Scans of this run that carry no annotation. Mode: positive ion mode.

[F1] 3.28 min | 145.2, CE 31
85.1 100
86.1 6
99.1 3
103.2 5
127.1 51

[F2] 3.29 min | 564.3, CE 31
265.3 1
309.0 2
353.1 1
441.1 1
459.4 2
503.3 2
529.2 1
547.2 100

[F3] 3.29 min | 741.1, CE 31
435.3 13
515.3 25
516.4 12
548.3 23
619.1 23
623.8 22
624.5 20
632.8 42
633.6 17
651.3 12
659.7 19
660.5 18
664.5 11
668.6 84
673.4 65
674.1 47
677.3 51
678.3 15
682.5 100
683.4 16
687.4 15
723.0 19

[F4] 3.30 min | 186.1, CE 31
110.1 100
111.2 9
123.3 10
125.1 4
126.1 10
130.8 3
139.1 11
140.1 9
141.1 4
143.0 5
149.1 4
151.1 7
153.2 8
154.1 6
155.1 3
157.1 10
158.1 7
167.1 75
168.2 43
169.1 34
170.0 10
186.2 5

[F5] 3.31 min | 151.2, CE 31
107.2 3
109.1 2
123.1 100
124.1 25
133.1 2

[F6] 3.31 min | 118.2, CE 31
72.1 100
100.1 2

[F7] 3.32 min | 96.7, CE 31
55.0 68
67.1 18
68.6 18
69.2 100
70.2 4
79.1 80

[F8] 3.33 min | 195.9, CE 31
89.1 2
133.1 2
137.1 3
138.2 2
139.1 2
149.1 2
150.1 1
151.1 2
153.3 2
154.1 5
163.9 100
167.1 2
168.0 1
177.1 6
178.1 7
179.1 2
181.8 1

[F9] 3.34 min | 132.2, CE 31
86.2 100

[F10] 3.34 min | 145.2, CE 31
85.1 100
86.1 5
99.1 4
103.1 5
127.1 50

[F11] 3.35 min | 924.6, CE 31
470.3 4
569.3 6
599.3 18
608.3 3
686.4 35
687.4 9
758.3 3
767.1 9
771.5 4
802.6 7
807.6 23
808.6 4
816.6 100
831.2 5
852.2 7
857.2 27
858.1 6
865.9 53
866.5 47
900.4 8
901.5 4
907.0 3

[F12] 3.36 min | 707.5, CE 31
245.1 3
416.2 3
563.3 5
602.1 2
625.5 3
626.2 4
639.7 3
643.6 4
649.3 15
667.2 2
670.5 3
673.2 6
674.3 4
676.4 25
677.3 10
678.3 4
681.8 7
682.4 100
689.0 3
691.2 8
692.2 4
695.1 4

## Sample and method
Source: Rattus norvegicus
MS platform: Thermo Q Exactive Orbitrap
Method: positive mode, reversed phase C18-PFP
Material: brain tissue
This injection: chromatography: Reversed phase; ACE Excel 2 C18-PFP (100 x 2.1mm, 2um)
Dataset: Cocaine administration and withdrawal
